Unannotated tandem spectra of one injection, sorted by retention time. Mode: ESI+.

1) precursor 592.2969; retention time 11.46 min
- very strong (over 50%): 229.1532
- medium (5 to 20%): 346.1564, 120.0847, 162.0869, 217.0947, 181.1006, 70.0659, 209.0986, 334.1332, 70.0738

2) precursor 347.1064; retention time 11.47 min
- very strong (over 50%): 347.1066
- medium (5 to 20%): 139.0793, 86.0952, 329.1036
- weak (up to 5%): 183.1163

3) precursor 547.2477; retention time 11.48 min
- very strong (over 50%): 325.1403, 297.1517, 382.1757
- strong (20 to 50%): 169.0645, 159.0930, 529.2140, 72.0827
- medium (5 to 20%): 120.0825, 129.1034

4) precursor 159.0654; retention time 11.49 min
- very strong (over 50%): 72.9379
- strong (20 to 50%): 55.9370, 71.9310, 89.9397
- medium (5 to 20%): 56.9434, 128.9501, 117.9292

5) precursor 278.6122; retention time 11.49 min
- very strong (over 50%): 149.0229
- medium (5 to 20%): 201.0465, 121.0249, 93.0342
- weak (up to 5%): 65.0392

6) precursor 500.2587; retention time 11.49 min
- very strong (over 50%): 192.0659, 213.1609, 356.2192, 464.2242, 255.1678, 220.0600, 312.2251, 185.1617, 366.1945
- strong (20 to 50%): 86.0983

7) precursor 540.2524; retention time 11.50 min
- very strong (over 50%): 427.1745
- strong (20 to 50%): 381.1522, 450.2221
- medium (5 to 20%): 217.1246, 296.0754

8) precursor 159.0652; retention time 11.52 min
- very strong (over 50%): 72.9393
- strong (20 to 50%): 55.9376, 71.9306
- medium (5 to 20%): 89.9415, 117.9377, 56.9452, 99.0842
- weak (up to 5%): 62.9685

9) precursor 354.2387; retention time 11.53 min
- very strong (over 50%): 70.0670, 241.1554, 144.0992
- strong (20 to 50%): 183.1479, 211.1476
- medium (5 to 20%): 86.1032, 98.0631, 126.0565
- weak (up to 5%): 354.2339

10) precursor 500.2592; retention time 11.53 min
- very strong (over 50%): 192.0633
- strong (20 to 50%): 356.2157, 333.1350, 366.1968, 312.2232, 132.1031, 86.0985, 213.1590, 197.1220, 275.1423

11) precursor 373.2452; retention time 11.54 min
- very strong (over 50%): 268.9987, 252.9673, 157.1326, 283.0510, 86.0993
- strong (20 to 50%): 185.1313, 73.0473, 143.1212, 250.9865, 357.0640

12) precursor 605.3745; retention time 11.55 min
- very strong (over 50%): 349.0824
- strong (20 to 50%): 321.0467
- medium (5 to 20%): 523.2380, 279.1616, 235.9670, 235.9930, 207.9702, 369.2026, 367.2473, 313.1003

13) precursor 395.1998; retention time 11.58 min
- very strong (over 50%): 258.0417, 349.0947
- strong (20 to 50%): 150.9841, 167.0900, 86.1002, 200.1428, 70.0638
- medium (5 to 20%): 120.0809, 87.1003

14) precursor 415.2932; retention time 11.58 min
- very strong (over 50%): 231.1729, 86.0976, 157.1392
- strong (20 to 50%): 268.1339, 240.0539, 190.8593, 185.1183, 155.0392
- medium (5 to 20%): 119.0509, 268.1237

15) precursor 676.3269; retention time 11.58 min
- very strong (over 50%): 676.3188
- medium (5 to 20%): 347.1715, 577.2634, 559.2431
- weak (up to 5%): 658.3257, 577.2359, 646.3010, 480.2365, 577.2800, 434.1795

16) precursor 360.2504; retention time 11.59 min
- very strong (over 50%): 201.1224, 86.0979
- strong (20 to 50%): 158.1163
- medium (5 to 20%): 229.1219, 184.0991, 74.0272, 164.9869

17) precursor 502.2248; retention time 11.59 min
- very strong (over 50%): 502.2230
- medium (5 to 20%): 309.1560, 355.1664, 458.1105, 355.1486
- weak (up to 5%): 197.1244

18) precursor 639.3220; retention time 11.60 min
- very strong (over 50%): 621.2943, 299.1390, 585.3002, 329.1492, 357.1357, 375.1582, 229.1507, 603.2761
- strong (20 to 50%): 327.1347, 357.1634

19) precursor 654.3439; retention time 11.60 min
- very strong (over 50%): 654.3359, 215.1334, 636.3290, 353.1675, 440.2094, 331.1578
- strong (20 to 50%): 207.0616, 215.1457, 412.2223, 170.0933

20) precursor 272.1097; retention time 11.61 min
- very strong (over 50%): 120.0796, 138.0228, 103.0537, 267.0996
- strong (20 to 50%): 221.0948, 140.0004, 136.0067, 121.9906, 70.0666, 94.9819

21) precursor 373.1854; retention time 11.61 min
- very strong (over 50%): 269.0011, 357.0610
- strong (20 to 50%): 73.0484, 267.0007, 252.9676, 268.9793, 185.1081, 283.0392
- medium (5 to 20%): 158.0928, 75.0419

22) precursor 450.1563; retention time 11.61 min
- very strong (over 50%): 374.1316
- strong (20 to 50%): 450.1568, 256.1010, 404.1364, 258.1197, 313.1359, 188.0446
- medium (5 to 20%): 164.0403, 246.0768, 239.0844

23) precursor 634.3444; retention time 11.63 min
- very strong (over 50%): 279.1360, 634.3430
- strong (20 to 50%): 182.0766
- medium (5 to 20%): 408.1825, 199.1821, 227.1773, 86.1001, 356.2186, 70.0666, 181.1050

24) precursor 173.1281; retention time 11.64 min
- very strong (over 50%): 90.9022
- medium (5 to 20%): 55.9346, 88.0094, 62.9904, 72.9389

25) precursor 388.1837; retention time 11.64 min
- very strong (over 50%): 388.1802
- strong (20 to 50%): 241.1134
- medium (5 to 20%): 355.0678, 267.0011, 188.0661, 371.0913, 73.0497
- weak (up to 5%): 250.9662, 358.1652, 211.1073

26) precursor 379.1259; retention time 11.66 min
- very strong (over 50%): 379.1262
- medium (5 to 20%): 239.0843, 267.0720, 213.1012, 211.0888, 333.1299, 351.1399, 361.1078, 317.1262, 247.0900

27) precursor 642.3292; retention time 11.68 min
- very strong (over 50%): 642.3273
- strong (20 to 50%): 331.1709, 331.1441
- medium (5 to 20%): 624.2104, 301.1550, 155.0791, 589.2010, 456.2004, 144.0712, 251.1255

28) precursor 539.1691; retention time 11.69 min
- very strong (over 50%): 283.0497
- strong (20 to 50%): 284.0359
- medium (5 to 20%): 213.1196

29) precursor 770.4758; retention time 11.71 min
- very strong (over 50%): 753.4476
- strong (20 to 50%): 753.4762, 753.4014, 147.0990
- medium (5 to 20%): 734.3201, 221.1320

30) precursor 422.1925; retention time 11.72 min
- very strong (over 50%): 263.1432, 70.0674
- strong (20 to 50%): 263.0946

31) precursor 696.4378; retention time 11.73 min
- very strong (over 50%): 679.4225
- strong (20 to 50%): 367.2233, 147.1072
- medium (5 to 20%): 679.3882, 131.0696, 515.3023, 367.2517

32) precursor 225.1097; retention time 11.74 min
- very strong (over 50%): 192.9962, 209.0245, 209.0370
- strong (20 to 50%): 193.0060, 191.0007
- medium (5 to 20%): 105.0292, 164.9644, 211.0086, 135.0109, 164.9699

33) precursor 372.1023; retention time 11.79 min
- very strong (over 50%): 268.0015, 266.9983
- strong (20 to 50%): 251.9684, 356.0664, 73.0493, 282.0537, 249.9976
- medium (5 to 20%): 250.9595, 248.9968, 74.0515

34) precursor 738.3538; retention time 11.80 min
- very strong (over 50%): 684.3209
- strong (20 to 50%): 456.1786, 229.1529, 654.3297, 299.1380, 720.3310, 720.3619, 426.1649, 654.2932, 327.1304

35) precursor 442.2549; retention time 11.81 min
- very strong (over 50%): 319.1396, 86.0979
- strong (20 to 50%): 199.1817, 227.1723, 110.0710, 329.1339
- medium (5 to 20%): 363.1655, 261.1637, 221.0946, 266.1304

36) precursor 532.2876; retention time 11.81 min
- very strong (over 50%): 532.2886
- strong (20 to 50%): 419.1972
- medium (5 to 20%): 245.0906, 530.6024, 419.2236, 175.0915, 70.0654, 203.0862
- weak (up to 5%): 158.0913, 271.1684

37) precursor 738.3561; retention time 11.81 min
- very strong (over 50%): 684.3170, 738.3494, 229.1512, 456.1794
- strong (20 to 50%): 720.3516, 426.1654, 299.1380, 666.3068, 428.1821
- medium (5 to 20%): 684.3462

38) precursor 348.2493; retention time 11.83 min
- very strong (over 50%): 158.1173, 144.1012
- strong (20 to 50%): 86.0979, 72.0824, 186.1110, 132.1004, 172.0975
- medium (5 to 20%): 118.0841, 69.0719, 55.0530

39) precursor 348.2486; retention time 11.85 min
- very strong (over 50%): 158.1179, 144.1036, 86.0977
- strong (20 to 50%): 132.1056, 172.0959, 72.0827
- medium (5 to 20%): 186.1061, 69.0725, 213.1504
- weak (up to 5%): 55.0565

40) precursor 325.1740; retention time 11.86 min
- very strong (over 50%): 325.1707, 212.0871
- strong (20 to 50%): 226.1009
- medium (5 to 20%): 246.0867, 208.9870, 280.1051
- weak (up to 5%): 205.0205, 202.0528, 149.0229, 70.0719

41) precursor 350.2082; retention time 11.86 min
- very strong (over 50%): 166.0867, 120.0827, 86.0980, 157.1351
- strong (20 to 50%): 185.1308, 237.1223
- medium (5 to 20%): 191.1243, 156.1410, 131.0451, 72.0852

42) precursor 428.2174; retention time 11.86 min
- very strong (over 50%): 136.0773, 235.1416
- strong (20 to 50%): 428.2169
- medium (5 to 20%): 263.1443, 72.0833, 119.0547, 120.0838, 195.0177, 70.0654, 190.1199

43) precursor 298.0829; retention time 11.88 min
- very strong (over 50%): 282.0470, 249.9855, 266.0224
- medium (5 to 20%): 205.0227, 204.0055, 91.0493, 190.9996, 165.9872
- weak (up to 5%): 117.0063

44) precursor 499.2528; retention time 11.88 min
- very strong (over 50%): 499.2469
- medium (5 to 20%): 386.1560, 342.1385, 386.1890, 455.2079, 289.1114, 284.1901
- weak (up to 5%): 455.2344, 138.0543, 289.1247

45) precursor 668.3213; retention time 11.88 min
- very strong (over 50%): 328.1378, 614.2852, 327.1391, 584.2787, 385.1479, 229.1562, 650.3195, 356.1294, 584.2429
- strong (20 to 50%): 199.1049

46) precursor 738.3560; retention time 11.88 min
- very strong (over 50%): 720.3411, 738.3539, 426.1671, 456.1727, 684.3450, 666.3322
- strong (20 to 50%): 684.2938, 684.3205, 229.1414, 299.1407

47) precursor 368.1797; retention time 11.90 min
- very strong (over 50%): 368.1805
- medium (5 to 20%): 309.0228, 171.1428, 296.1550, 91.0557
- weak (up to 5%): 267.1714, 136.0722

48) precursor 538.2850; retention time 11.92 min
- very strong (over 50%): 538.2806
- strong (20 to 50%): 326.1353, 213.1217, 439.2238
- medium (5 to 20%): 520.2680, 264.1255, 281.0532, 515.2232, 484.2525, 417.0443

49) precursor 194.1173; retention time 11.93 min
- very strong (over 50%): 107.0474, 135.0444, 194.1157
- strong (20 to 50%): 77.0417
- medium (5 to 20%): 79.0571, 162.8934, 55.9377, 152.9105, 72.9412

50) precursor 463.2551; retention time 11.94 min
- very strong (over 50%): 229.1529
- strong (20 to 50%): 70.0650
- medium (5 to 20%): 120.0773

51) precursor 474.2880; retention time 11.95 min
- very strong (over 50%): 156.0794, 185.1685, 213.1598, 284.2037, 474.2812, 297.2001
- strong (20 to 50%): 70.0693, 227.1081, 86.0947, 169.1015

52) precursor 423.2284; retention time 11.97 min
- very strong (over 50%): 253.1205, 264.1418, 143.1182, 86.0981, 178.0713
- strong (20 to 50%): 173.1234, 166.0925, 405.2109, 166.0774, 120.0823

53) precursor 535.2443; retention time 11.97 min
- very strong (over 50%): 535.2463
- strong (20 to 50%): 257.1792
- weak (up to 5%): 70.0677

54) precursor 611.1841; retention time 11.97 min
- very strong (over 50%): 356.0678, 281.0511, 266.9951, 401.9966, 222.0826, 383.2391
- strong (20 to 50%): 268.0020, 250.9733, 355.0549, 229.1245

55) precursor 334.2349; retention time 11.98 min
- very strong (over 50%): 144.1024, 118.0891
- strong (20 to 50%): 72.0823, 172.0989
- medium (5 to 20%): 243.1344

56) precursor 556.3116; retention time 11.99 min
- very strong (over 50%): 556.3104
- strong (20 to 50%): 331.1925
- medium (5 to 20%): 349.2068, 215.1419, 305.2108, 267.1708, 243.1729, 520.2021
- weak (up to 5%): 86.1000, 231.1026

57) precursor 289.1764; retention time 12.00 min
- very strong (over 50%): 72.0825, 144.1021
- strong (20 to 50%): 118.0840
- medium (5 to 20%): 55.0578, 182.9851, 56.0528, 55.0666
- weak (up to 5%): 84.9632

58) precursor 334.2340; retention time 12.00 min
- very strong (over 50%): 144.1020, 118.0884
- strong (20 to 50%): 72.0815, 172.0946

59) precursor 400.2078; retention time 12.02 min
- very strong (over 50%): 72.0837, 184.1007
- strong (20 to 50%): 86.1008, 311.1567, 189.1219
- medium (5 to 20%): 55.0572

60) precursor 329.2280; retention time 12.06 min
- very strong (over 50%): 98.9844
- strong (20 to 50%): 144.0799, 71.0690, 70.0683
- medium (5 to 20%): 168.0814, 258.1969, 171.0793, 158.0966, 80.9727, 172.8587

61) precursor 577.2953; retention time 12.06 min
- very strong (over 50%): 577.2908
- strong (20 to 50%): 373.2025
- medium (5 to 20%): 229.1512
- weak (up to 5%): 224.1002

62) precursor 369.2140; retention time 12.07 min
- very strong (over 50%): 182.0934, 110.0728
- strong (20 to 50%): 210.0877, 369.2171
- medium (5 to 20%): 166.0707, 93.0428, 83.0621, 178.1335
- weak (up to 5%): 84.0797, 119.0538

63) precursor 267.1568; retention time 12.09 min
- very strong (over 50%): 267.1534
- medium (5 to 20%): 250.9684, 205.0679, 201.1030, 105.0682, 142.1347, 212.1112, 142.1191
- weak (up to 5%): 55.0551

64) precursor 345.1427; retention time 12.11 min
- very strong (over 50%): 345.1440, 211.0874, 197.0707, 182.0858, 299.0992
- strong (20 to 50%): 181.0735, 257.0950, 207.0856, 170.0457, 239.0790

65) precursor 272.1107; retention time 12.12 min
- very strong (over 50%): 267.1036
- strong (20 to 50%): 265.0441, 120.0844, 138.0194, 103.0569
- medium (5 to 20%): 124.0049, 156.8920, 243.0877, 136.0037, 122.0342

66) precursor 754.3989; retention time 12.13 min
- very strong (over 50%): 754.3994, 486.2792
- strong (20 to 50%): 415.2767, 573.2991
- medium (5 to 20%): 468.2747, 415.2249, 397.2434, 269.1086, 201.1206, 555.3131

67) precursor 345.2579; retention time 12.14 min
- very strong (over 50%): 186.1676, 185.1640, 86.0977
- strong (20 to 50%): 72.0827, 87.1003, 213.1577, 214.1613, 211.0872
- medium (5 to 20%): 182.0844, 299.1024

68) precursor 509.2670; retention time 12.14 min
- very strong (over 50%): 297.1111, 251.1071
- strong (20 to 50%): 509.2697
- medium (5 to 20%): 281.1034, 315.1331, 301.1430, 84.9605, 269.1254, 307.1025, 297.0682

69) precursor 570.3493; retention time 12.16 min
- very strong (over 50%): 229.1537
- strong (20 to 50%): 213.1600, 340.1887, 185.1612
- medium (5 to 20%): 358.1798, 209.0864, 478.2208, 342.1910, 379.0996, 86.0976

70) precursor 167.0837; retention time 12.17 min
- very strong (over 50%): 84.9592
- strong (20 to 50%): 71.9510
- medium (5 to 20%): 55.9593, 82.9834, 56.9672, 109.9896, 55.9841

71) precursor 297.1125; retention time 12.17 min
- very strong (over 50%): 281.0496, 248.9866
- strong (20 to 50%): 265.0216
- medium (5 to 20%): 207.0328, 203.0024, 191.0018, 251.1117, 178.9999, 225.0470, 84.9617

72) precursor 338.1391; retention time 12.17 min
- very strong (over 50%): 297.1130
- strong (20 to 50%): 251.1078, 293.1143
- medium (5 to 20%): 84.9628, 269.1242, 315.1179, 208.1077, 338.1408, 269.1067, 150.9823

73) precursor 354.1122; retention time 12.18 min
- very strong (over 50%): 269.1003, 313.0816
- strong (20 to 50%): 285.0951, 195.1520, 269.0781, 241.0985
- medium (5 to 20%): 126.0004, 313.0936, 267.0713, 267.0799

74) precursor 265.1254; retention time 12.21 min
- very strong (over 50%): 206.0839
- strong (20 to 50%): 205.0773, 247.0873, 219.0924, 167.0602
- medium (5 to 20%): 140.0493, 207.0918, 218.0883, 235.0904, 152.0611

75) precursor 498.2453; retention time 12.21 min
- very strong (over 50%): 414.2053, 251.1408
- strong (20 to 50%): 269.1399, 444.2236, 383.2625
- medium (5 to 20%): 199.1754, 462.2187, 249.1090, 205.1307, 221.1355

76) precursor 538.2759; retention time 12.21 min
- very strong (over 50%): 502.2521, 454.2335
- strong (20 to 50%): 538.2687, 213.1276, 520.2587, 264.1251, 343.1662, 295.1433
- medium (5 to 20%): 282.0481, 198.0934

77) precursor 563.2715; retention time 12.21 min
- very strong (over 50%): 229.1553
- strong (20 to 50%): 178.0872, 307.1407
- medium (5 to 20%): 70.0666, 335.1149, 290.1016

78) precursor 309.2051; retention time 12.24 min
- very strong (over 50%): 206.0837, 219.0917, 247.0952, 247.0785
- strong (20 to 50%): 167.0548, 99.0441, 140.0475, 120.0801
- medium (5 to 20%): 121.0959, 205.0692

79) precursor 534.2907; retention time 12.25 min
- very strong (over 50%): 173.0904, 534.2855, 320.1587
- strong (20 to 50%): 344.1965, 120.0787, 197.1290
- medium (5 to 20%): 70.0675, 362.1968, 299.1723, 187.1376

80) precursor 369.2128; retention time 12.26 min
- very strong (over 50%): 182.0907, 110.0747
- strong (20 to 50%): 210.0902, 269.1332
- medium (5 to 20%): 238.9957, 210.0810, 148.0728, 323.1284

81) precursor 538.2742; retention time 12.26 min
- very strong (over 50%): 502.2483, 454.2310
- strong (20 to 50%): 520.2640, 538.2759, 295.1432, 264.1245
- medium (5 to 20%): 484.2474, 265.0936, 484.2279, 229.1547

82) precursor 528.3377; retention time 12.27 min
- very strong (over 50%): 215.1385
- strong (20 to 50%): 219.1007, 70.0677
- medium (5 to 20%): 197.1292, 297.0782

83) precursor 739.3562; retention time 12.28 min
- very strong (over 50%): 685.3185
- strong (20 to 50%): 721.3612, 229.1524, 457.1880, 328.1367
- medium (5 to 20%): 300.1484, 439.1667, 667.3179, 667.2859, 655.3240

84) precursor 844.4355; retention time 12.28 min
- very strong (over 50%): 844.4402
- weak (up to 5%): 826.3049, 385.2676, 386.2502, 211.1504

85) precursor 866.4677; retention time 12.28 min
- very strong (over 50%): 866.4561
- strong (20 to 50%): 581.2757
- medium (5 to 20%): 580.3023, 743.4183, 233.1382, 848.4614
- weak (up to 5%): 448.2679

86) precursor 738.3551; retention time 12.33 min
- very strong (over 50%): 684.3196, 720.3535
- strong (20 to 50%): 229.1574, 738.3497, 456.1884, 426.1428, 269.1274, 666.3066, 299.1421, 309.1277

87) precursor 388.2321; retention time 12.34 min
- very strong (over 50%): 355.0679, 267.0006
- strong (20 to 50%): 73.0488, 250.9688
- medium (5 to 20%): 129.0573, 160.1374, 229.1273, 281.0655, 329.2172, 111.0459

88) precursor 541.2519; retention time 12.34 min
- very strong (over 50%): 505.2520, 188.0891
- medium (5 to 20%): 70.0692, 257.1165, 159.0725, 311.1245, 229.0980, 102.0561
- weak (up to 5%): 201.1172

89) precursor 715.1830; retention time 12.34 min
- very strong (over 50%): 715.1783, 553.1304
- medium (5 to 20%): 553.0863

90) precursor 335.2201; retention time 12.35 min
- very strong (over 50%): 158.1176
- strong (20 to 50%): 275.2019, 86.0962, 149.0238, 150.0590
- medium (5 to 20%): 257.1878, 133.0338, 104.0595, 159.1070, 107.0904

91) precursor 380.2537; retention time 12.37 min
- very strong (over 50%): 267.1713, 336.1874, 380.2592
- strong (20 to 50%): 275.2003, 154.0899, 257.1809, 335.2177
- medium (5 to 20%): 336.2047, 317.2204, 309.2193

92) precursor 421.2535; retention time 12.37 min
- very strong (over 50%): 385.2306, 230.1385
- strong (20 to 50%): 337.2205, 403.2361, 272.1628, 421.2537, 337.1981
- medium (5 to 20%): 194.1231, 385.2032, 367.2162

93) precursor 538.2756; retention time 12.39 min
- very strong (over 50%): 502.2523, 454.2308
- strong (20 to 50%): 538.2693, 264.1249, 343.1680
- medium (5 to 20%): 520.2540, 484.2517, 295.1521, 325.1511, 246.1091

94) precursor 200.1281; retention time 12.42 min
- very strong (over 50%): 72.9400, 128.9530, 126.0895
- strong (20 to 50%): 140.9662, 71.9333, 84.0469, 128.0694, 122.9501, 182.1234
- medium (5 to 20%): 84.9619

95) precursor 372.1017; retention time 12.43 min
- very strong (over 50%): 268.0002, 251.9654
- strong (20 to 50%): 267.0021, 73.0485, 250.9743, 282.0544, 356.0838, 356.0569, 249.9862
- medium (5 to 20%): 223.9433

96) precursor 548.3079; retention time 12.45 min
- very strong (over 50%): 229.1554
- strong (20 to 50%): 530.2915, 219.1164
- medium (5 to 20%): 70.0676, 191.1149, 120.0822, 330.2087, 330.1924, 312.1912, 171.1141

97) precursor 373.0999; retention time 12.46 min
- very strong (over 50%): 268.9955
- strong (20 to 50%): 252.9705, 283.0532, 73.0478, 357.0794, 250.9628, 281.0391, 267.0118, 133.0159
- medium (5 to 20%): 267.9986

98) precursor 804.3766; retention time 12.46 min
- very strong (over 50%): 394.1602
- strong (20 to 50%): 671.3430, 233.1296, 261.1234
- medium (5 to 20%): 481.1914, 411.2191, 643.3560, 393.2216, 136.0776, 297.1149

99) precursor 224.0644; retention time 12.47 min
- very strong (over 50%): 208.0320, 192.0000
- medium (5 to 20%): 190.9971, 163.9711, 134.0170, 161.9544, 118.9993, 137.9629, 141.9346
- weak (up to 5%): 120.0002

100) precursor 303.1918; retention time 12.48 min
- very strong (over 50%): 144.1019, 72.0823
- medium (5 to 20%): 86.0979, 132.1038, 55.0568, 172.0958

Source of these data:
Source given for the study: vinegar
Acquired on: Agilent 5977B,  TripleTOF5600
Material: commercial vinegar
Data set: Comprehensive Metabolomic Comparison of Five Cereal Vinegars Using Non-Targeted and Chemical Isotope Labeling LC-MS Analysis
